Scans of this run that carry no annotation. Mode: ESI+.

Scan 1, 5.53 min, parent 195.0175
    Ion m/z  norm. int.
    130.961          38
    131.000         100
    135.029          35
    135.047          33
    151.095          60
    157.010          60
    162.062          58
    167.025          65
    170.972          90
    178.996          44
    190.995          44
    192.130          60

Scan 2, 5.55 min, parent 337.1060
    Ion m/z  norm. int.
    102.969           7
    119.050           6
    123.079           8
    125.100           6
    159.078           9
    165.957           6
    185.102           7
    186.990           9
    189.120           8
    194.893           8
    201.131           6
    203.109          11
    209.137           8
    219.022           8
    221.122           8
    256.965           9
    259.958           6
    262.010          10
    278.933          10
    280.089           8
    281.164           8
    295.035           7
    299.202          26
    302.101           9
    303.162           7
    306.667           9
    308.028          12
    313.191           6
    314.159           9
    317.152          16
    317.217          31
    319.190          11
    321.142           9
    335.228          18
    335.255          12
    337.106         100

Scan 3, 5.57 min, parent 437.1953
    Ion m/z  norm. int.
    115.076           7
    182.947           8
    187.029           9
    199.850           7
    203.991           9
    220.966          13
    220.994           7
    239.973          11
    254.882           7
    261.028           8
    261.115           7
    264.977           9
    276.982           6
    279.036           6
    281.179           7
    281.293          11
    285.104           7
    312.959           8
    339.970           7
    344.997           7
    347.059          14
    365.210           9
    366.431          14
    371.746           8
    374.160           6
    375.104          10
    376.866           8
    381.005           8
    389.467           9
    394.297          10
    395.234           7
    402.877          10
    424.722           6
    427.724           8
    435.246          11
    437.194         100

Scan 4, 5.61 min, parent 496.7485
    Ion m/z  norm. int.
    118.075           5
    135.116           7
    175.152           7
    177.044           5
    189.010           8
    192.023           6
    194.998           5
    199.112           6
    203.182           5
    249.032           5
    259.061           7
    262.227           6
    272.101          10
    279.979           7
    293.020           5
    323.025           9
    324.795           8
    357.990           6
    409.339           5
    412.210           6
    427.222           6
    432.974           5
    451.074          13
    453.874           6
    475.058           7
    476.244          11
    476.561           6
    476.714           5
    476.989           8
    485.165           7
    485.240         100
    485.740          35
    486.240          21
    486.751          13
    494.411          10
    496.747          13

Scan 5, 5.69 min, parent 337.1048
    Ion m/z  norm. int.
    140.996           6
    149.058           6
    157.124           4
    162.034           8
    172.951           5
    182.087           5
    192.110           5
    195.014           7
    202.994           8
    213.898           9
    214.868           6
    223.051           7
    225.107           8
    241.978           4
    244.902           5
    247.181           8
    263.006           5
    276.738           9
    279.072           8
    287.194           5
    293.007           7
    294.957           8
    299.063           5
    307.148           4
    307.960          12
    310.099           3
    311.972           4
    312.003           8
    323.035           5
    331.214           7
    335.130           3
    335.218          50
    335.393           4
    337.105         100

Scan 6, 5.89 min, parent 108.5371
    Ion m/z  norm. int.
     87.004         100
     93.020          49
     96.001          58
     97.031          45
     99.014          52

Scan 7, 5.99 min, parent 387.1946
    Ion m/z  norm. int.
    115.088          24
    137.061          11
    147.121           8
    174.992           7
    175.016          52
    176.015           8
    208.962           8
    209.174          10
    219.013           9
    224.953           8
    231.082          20
    249.089          11
    275.066          12
    295.990           9
    296.095          13
    300.674           7
    301.108           9
    307.165          11
    312.953          11
    313.011          11
    317.189          10
    325.045          10
    331.137          55
    332.050          11
    332.134          11
    341.052           9
    345.001          10
    363.012          16
    369.223           7
    369.322          12
    370.293          10
    383.078           9
    384.417           9
    385.153           8
    385.396           7
    387.192         100

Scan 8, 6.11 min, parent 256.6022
    Ion m/z  norm. int.
    109.092           9
    134.960           9
    135.082          97
    144.954           9
    149.035           9
    156.042          11
    161.096          12
    169.015          13
    169.055          10
    172.201          14
    173.012          25
    177.035          11
    178.062          13
    179.017           9
    188.988           8
    190.070          12
    191.021          12
    194.981          10
    196.137           9
    199.074          14
    208.958           9
    217.043          11
    225.021          18
    227.022          10
    227.079          11
    228.102          16
    229.069           9
    235.052          11
    235.068          14
    236.089          14
    244.078          14
    245.095         100
    246.089           9
    247.046           8
    254.107          26
    254.846          14

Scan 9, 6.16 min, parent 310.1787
    Ion m/z  norm. int.
    125.061           7
    145.008           5
    175.113           6
    195.019           4
    197.996           8
    237.035           9
    261.120           4
    268.138           5
    270.156           7
    277.023           6
    279.215           4
    290.148           3
    310.179         100

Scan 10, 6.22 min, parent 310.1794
    Ion m/z  norm. int.
    119.084           6
    135.086           7
    163.108           5
    167.025           7
    173.048           5
    177.131           6
    178.104           5
    192.117           4
    195.014           7
    195.108           6
    197.030           8
    209.037           6
    212.916           7
    223.013           5
    231.972          10
    233.060           5
    235.171           8
    237.013           5
    244.121           8
    245.196          11
    250.958           7
    255.064           7
    263.090           9
    264.029           5
    266.955           4
    276.983           6
    288.114          10
    295.221           5
    300.075           7
    310.179         100

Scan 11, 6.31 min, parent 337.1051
    Ion m/z  norm. int.
    119.071           8
    147.115          10
    154.033           6
    163.075           5
    166.914           6
    167.103           7
    178.892           6
    188.978           5
    190.099           6
    217.024           9
    250.878          11
    251.083           9
    257.002          11
    257.196           8
    261.853           5
    263.042           8
    265.119           5
    279.066           6
    281.138           5
    284.939           6
    287.195          10
    289.001           7
    299.021           9
    303.241           6
    306.039           8
    306.091           7
    306.170           4
    313.215          10
    314.856           5
    321.265           5
    331.210           8
    335.182           5
    335.220          36
    337.109         100

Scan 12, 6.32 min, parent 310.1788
    Ion m/z  norm. int.
    144.045           4
    163.152           4
    164.989           8
    214.161           8
    216.992           5
    217.151           4
    218.905           6
    223.047           8
    243.104           4
    245.000           3
    252.935           3
    254.111           4
    257.000           4
    263.092           3
    264.938           5
    267.039           4
    268.060           5
    271.027           5
    275.077           6
    286.070           4
    291.242           6
    295.227           5
    310.176         100

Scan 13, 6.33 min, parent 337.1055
    Ion m/z  norm. int.
    139.984          11
    193.036          10
    194.004          15
    195.109           9
    206.964           8
    207.134           6
    229.085           8
    245.806           6
    248.852           7
    252.937          11
    255.960          11
    256.004           8
    257.078          18
    259.973          10
    260.981           6
    275.275           6
    277.149           8
    277.992           9
    283.975          10
    284.895           9
    289.969          11
    313.005           5
    316.668          16
    316.770           8
    322.307           5
    323.222           9
    331.220           8
    335.162           7
    335.218          62
    337.107         100

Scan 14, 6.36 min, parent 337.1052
    Ion m/z  norm. int.
    107.089           8
    133.064           4
    149.014           3
    151.094           4
    157.112           6
    170.990           5
    184.067           6
    191.969           7
    200.947           3
    207.025           3
    222.978           6
    225.050           3
    226.010           6
    260.080           6
    281.108           7
    293.954           4
    294.111           5
    298.857           4
    306.143           5
    311.896           4
    312.076           5
    313.203           3
    316.072           4
    319.220           5
    333.011           4
    335.217          22
    337.107         100

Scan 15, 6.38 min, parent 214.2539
    Ion m/z  norm. int.
     84.956           6
     85.031           7
     85.100           7
    125.988           4
    131.930           9
    139.060           3
    143.997          17
    162.006          10
    165.011          10
    167.031           7
    174.973           9
    177.129           6
    185.012           7
    190.001           6
    191.925           6
    192.968           6
    194.792           5
    195.127           5
    195.160           4
    197.116           5
    202.103           9
    214.250         100

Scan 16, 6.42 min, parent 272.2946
    Ion m/z  norm. int.
     83.018          13
     95.086          17
    104.995          12
    115.096           5
    125.132           7
    136.988           7
    139.013          10
    139.028          11
    155.012           7
    206.068          10
    214.977          11
    215.039          11
    215.082          10
    217.038           8
    217.159           7
    217.178           5
    217.204          10
    235.200          13
    242.947           8
    245.106          12
    253.213           6
    254.102          12
    254.192           5
    255.231          13
    260.879           8
    272.294         100

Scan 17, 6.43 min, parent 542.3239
    Ion m/z  norm. int.
    125.002           5
    184.075         100
    185.077           9
    359.259           6
    360.270           3
    498.486           7
    507.500          10
    521.540           4
    540.276           3
    542.321          53

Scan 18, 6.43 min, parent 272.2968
    Ion m/z  norm. int.
     93.019          11
     99.023          11
    109.102           5
    123.116           6
    126.028          10
    127.976           9
    135.118           5
    138.971           8
    139.032          24
    148.038           7
    149.016          11
    153.129           5
    173.014           9
    178.057          11
    205.056           8
    206.071          29
    235.098          10
    235.206           8
    236.089           8
    239.046           9
    242.953           8
    246.776           5
    249.016           8
    249.097           7
    251.040           7
    253.186           7
    254.224           4
    255.062           8
    272.296         100

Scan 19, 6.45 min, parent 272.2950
    Ion m/z  norm. int.
    139.030           7
    149.015           6
    163.028           5
    193.003           6
    194.995           9
    205.044           5
    206.080          15
    213.957           6
    223.196           6
    225.139           4
    236.056           5
    236.930           4
    238.988           9
    255.208           4
    256.255           7
    258.851           8
    264.040           6
    270.746           7
    272.297         100

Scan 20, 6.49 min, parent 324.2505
    Ion m/z  norm. int.
     81.075          11
     84.961           5
     93.073          10
    131.005           9
    132.960           9
    206.165           9
    210.893           7
    218.041           5
    230.989           6
    235.988           7
    240.102           7
    254.075           9
    260.012           7
    266.847           4
    267.086           6
    278.787           4
    279.146          23
    289.135           8
    292.986          10
    297.950          12
    298.161           9
    300.064           8
    300.913           6
    304.104           8
    309.011          10
    314.990           5
    322.047           6
    324.249         100

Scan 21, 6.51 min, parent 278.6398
    Ion m/z  norm. int.
     81.068          32
     86.095          70
     95.089          29
    102.090          40
    104.108          26
    135.080          29
    139.007          27
    149.136          26
    162.031          25
    166.985          32
    168.944          21
    180.955          36
    184.079         100
    190.045          42
    198.963          29
    204.971          25
    228.980          42
    245.238          37
    251.085          15
    251.123          47
    252.946          33
    270.111          30
    274.121          29

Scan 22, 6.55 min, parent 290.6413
    Ion m/z  norm. int.
     80.950          52
     86.101          38
     90.976          30
     97.101          41
    118.917          53
    125.003          38
    133.104          34
    139.021          33
    149.014          44
    149.133          33
    150.014          50
    150.998          36
    166.060          33
    172.951          31
    173.037          38
    176.964          41
    184.070         100
    187.915          28
    216.989          36
    221.908          48
    229.112          33
    233.001          30
    239.044          31
    240.095          59
    243.019          36
    253.989          36
    256.947          36
    258.944          56
    264.929          42
    268.985          33
    269.993          31
    271.283          36
    271.953          44
    282.134          34
    287.028          33
    289.105          41

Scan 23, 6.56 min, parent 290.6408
    Ion m/z  norm. int.
     81.073          25
     90.977          12
    136.932          18
    149.016          19
    153.006          20
    154.950          17
    162.046          15
    172.949          19
    181.062          11
    184.075         100
    186.993          39
    190.964          22
    198.889          16
    198.965          38
    216.967          25
    233.939          29
    242.915          12
    251.001          21
    251.982          24
    253.973          16
    260.895          12
    261.206          14
    264.014          20
    271.216          24
    275.006          24
    289.136          17

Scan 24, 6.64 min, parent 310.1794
    Ion m/z  norm. int.
    104.097           4
    116.018           4
    123.043           3
    125.021           3
    149.009           4
    162.944           4
    167.045           9
    176.973           5
    184.071           3
    184.974           4
    189.091           4
    193.998           4
    217.986           3
    240.099           4
    254.054           4
    259.010           2
    272.997           3
    276.142          12
    277.951           3
    281.991           4
    293.210           3
    305.111           3
    310.177         100

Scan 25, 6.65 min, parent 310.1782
    Ion m/z  norm. int.
     81.074           6
    128.952           7
    133.097           4
    136.039           4
    137.139          13
    159.135           4
    171.114           4
    172.107           4
    179.136           4
    184.071          11
    184.987           6
    203.997           5
    214.163           5
    225.250           7
    228.976           5
    240.029           7
    242.996           5
    245.009           6
    247.894           3
    248.990           5
    249.094           3
    256.001           6
    257.005           6
    258.038           8
    267.178           6
    274.099           4
    310.176         100

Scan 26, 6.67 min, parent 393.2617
    Ion m/z  norm. int.
    116.070           4
    133.085           5
    164.997           3
    173.047           4
    182.954           5
    214.858           4
    223.129           4
    224.046           5
    246.103           5
    247.087           7
    282.907           3
    325.149           7
    326.085           7
    327.186           3
    334.146           5
    344.707           2
    348.205           3
    351.149           5
    353.159           4
    356.033           5
    363.245           3
    391.252           4
    393.262         100

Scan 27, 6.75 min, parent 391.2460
    Ion m/z  norm. int.
     80.946           5
    131.001           5
    139.989           5
    149.015           7
    187.072           5
    202.037           6
    210.900           5
    211.151           6
    241.067           5
    249.053           7
    259.067           5
    260.914           4
    266.973           5
    267.146           5
    276.953           5
    281.010           6
    297.000           4
    298.307           5
    306.961           5
    315.025           5
    325.146           4
    331.020           4
    331.167           7
    334.197           7
    336.939           5
    338.993           5
    341.130           4
    347.014           6
    351.187           5
    367.194           5
    376.319           4
    388.972           8
    389.003           5
    389.268           5
    389.358          12
    391.250         100

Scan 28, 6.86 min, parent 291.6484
    Ion m/z  norm. int.
     88.040          36
    136.931          16
    144.977          13
    154.936          15
    154.953          19
    159.036          19
    178.802          24
    184.073          44
    185.047          18
    188.924          13
    190.970          12
    191.984          13
    194.843          13
    198.966          30
    208.975          10
    216.977          23
    240.098         100
    243.081          17
    248.801          14
    262.112          25
    264.062          17
    283.141          15
    288.793          17

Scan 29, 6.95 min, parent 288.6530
    Ion m/z  norm. int.
     81.070          24
     93.069          22
     95.087          20
    104.109          55
    125.001          61
    133.100          40
    153.018          23
    154.942          22
    160.016          23
    162.949          23
    170.906          21
    172.033          23
    173.021          27
    181.025          53
    184.079          99
    185.012          53
    196.923          20
    206.923          24
    214.883          21
    214.939          82
    237.995          30
    240.095         100
    251.157          27
    256.002          67
    258.007          21
    274.016          36
    274.038          34
    278.003          21
    278.110          23

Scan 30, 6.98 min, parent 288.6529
    Ion m/z  norm. int.
     95.049          25
    104.106          45
    113.058          30
    117.070          25
    123.121          40
    151.019          26
    157.025          30
    162.944          25
    167.046          25
    172.950          24
    174.023          22
    176.030          28
    179.975          31
    180.966          28
    181.030          25
    184.073         100
    199.934          26
    213.988          35
    214.940          27
    216.982          53
    228.979          27
    233.155          23
    240.100          57
    256.135          27
    259.004          41
    267.089          24
    269.039          31
    274.009          24
    286.951          24

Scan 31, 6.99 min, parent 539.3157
    Ion m/z  norm. int.
     86.096           6
    104.108          27
    125.000          11
    146.986           4
    184.074         100
    258.112           3
    483.248          24
    484.256           7
    539.317          30

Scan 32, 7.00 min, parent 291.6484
    Ion m/z  norm. int.
     92.058          30
     95.084          74
    104.107          61
    108.063          50
    118.919          34
    121.102          38
    167.012          35
    167.043          36
    171.010          34
    176.048          46
    184.072         100
    189.048          35
    191.012          36
    196.139          43
    197.083          32
    198.968          50
    212.971          42
    216.979          57
    228.977          55
    230.946          45
    231.967          41
    240.109          46
    255.226          58
    257.989          49
    268.030          34
    280.134          47

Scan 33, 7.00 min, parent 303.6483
    Ion m/z  norm. int.
    104.106         100
    105.073          49
    105.105          42
    119.020          32
    134.994          47
    136.933          47
    144.082          33
    147.118          58
    153.017          47
    162.955          32
    172.952          28
    173.137          51
    177.955          37
    180.026          47
    184.072          96
    190.945          53
    198.954          72
    216.983          63
    228.977          56
    240.105          81
    243.119          33
    257.006          35
    265.054          58
    265.111          65
    274.891          46
    275.027          28
    277.127          40
    279.153          33
    284.297          51
    285.225          28
    286.239          30
    287.143          33

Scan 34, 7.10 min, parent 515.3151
    Ion m/z  norm. int.
     85.100           5
    104.109          16
    106.051           6
    114.000           5
    140.071          18
    146.982          70
    164.987          10
    184.076          33
    231.041           8
    240.104          20
    269.010           7
    270.284           6
    275.200           7
    285.109           6
    292.017           5
    295.201           5
    296.947          11
    312.285           6
    313.229           6
    313.274          74
    314.276          15
    321.176           6
    322.955           7
    347.081           5
    357.655           5
    359.176          12
    359.688           6
    430.714           6
    432.689           5
    433.246          11
    438.252           6
    456.021           7
    459.250          38
    462.154           9
    512.138           6
    515.316         100

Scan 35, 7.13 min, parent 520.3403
    Ion m/z  norm. int.
     86.095          14
    104.087           7
    104.110          17
    146.981          14
    154.939           5
    164.992           4
    175.153           4
    177.152           4
    181.991           8
    184.074          94
    185.078           4
    198.964           4
    207.995           7
    240.107           8
    271.097           4
    275.086           5
    301.949           4
    330.198           5
    339.289          13
    355.209           5
    384.760           5
    403.773           4
    406.945           6
    424.676           6
    446.876           5
    459.252          19
    460.502           5
    468.998           5
    473.292           6
    473.738           6
    482.960           7
    501.866           6
    502.330           5
    511.256           6
    518.321          53
    520.336         100

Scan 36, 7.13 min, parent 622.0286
    Ion m/z  norm. int.
     90.964           3
    104.111           3
    122.996           2
    125.991           3
    140.064           2
    154.939           3
    182.972           3
    246.925           5
    247.932           6
    252.929           2
    293.709           3
    303.014           2
    311.940           3
    329.958           3
    331.945           2
    333.945           3
    349.953           3
    374.997           2
    392.795           2
    393.974           3
    413.922           2
    415.966           3
    455.983           3
    477.960           2
    478.575           2
    492.228           2
    498.257           2
    521.002           3
    540.006          11
    558.013           4
    562.985           2
    563.215           2
    573.732           2
    584.293           2
    585.290           2
    622.032         100

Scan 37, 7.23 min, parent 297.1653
    Ion m/z  norm. int.
     83.083          14
     85.095          16
    121.099          14
    125.096          15
    135.125          18
    141.119          14
    154.947          13
    174.144          15
    175.039          15
    206.936          18
    213.951          16
    214.942          43
    222.959          16
    239.216          17
    240.017          22
    240.045          13
    240.096          13
    256.002          59
    257.974          18
    258.007          19
    267.846          16
    268.159          14
    270.959          13
    272.001          13
    276.029          13
    276.870          24
    277.156         100
    277.215          28
    286.158          14
    294.151          32

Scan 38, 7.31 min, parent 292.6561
    Ion m/z  norm. int.
     93.068          49
    112.990          53
    114.994          39
    125.001          55
    131.009          57
    136.933          53
    151.111          71
    166.942          43
    173.009          37
    177.160          47
    184.070          45
    198.970          35
    207.119          39
    215.162          53
    221.198          59
    240.102          94
    240.234          41
    243.159          37
    244.047          55
    263.119          55
    268.324          82
    268.933         100
    270.887          78
    273.203          67
    275.161          59
    275.195          43
    277.224          37
    290.678          49
    291.148          59

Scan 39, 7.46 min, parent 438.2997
    Ion m/z  norm. int.
     81.068           3
     86.101           3
     98.984           6
    104.111           4
    140.047           7
    140.066           3
    177.046           4
    184.075           6
    185.024           4
    192.982           5
    197.014           4
    198.051           6
    251.067           3
    266.253           5
    266.285          42
    267.108           4
    267.287          10
    269.858           3
    275.096           3
    284.300          19
    285.303           3
    292.760           3
    292.973           3
    345.654           5
    353.149           3
    355.212           4
    380.179           3
    394.747           4
    395.260           3
    401.230           3
    403.843           3
    404.958           5
    409.093           3
    412.823           6
    420.297           9
    438.302         100

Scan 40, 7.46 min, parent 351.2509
    Ion m/z  norm. int.
     77.005           6
     92.033           2
     93.074           4
     97.058           5
    121.101           5
    133.007           6
    161.113           3
    165.172           3
    184.070           4
    198.011           5
    223.012           5
    227.079           2
    235.169           2
    272.798           5
    272.892           3
    277.072           4
    289.299           8
    295.092           3
    304.076           6
    316.189           3
    320.029           6
    326.017           5
    328.018           3
    330.187           6
    331.310           3
    332.254           2
    335.054           6
    335.170           4
    349.189           4
    349.235          13
    351.253         100

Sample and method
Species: Mus musculus
MS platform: maXis
Treatment: Streptococcus with PIC
Material: small intestine
Dataset: CalTech murine model autism study
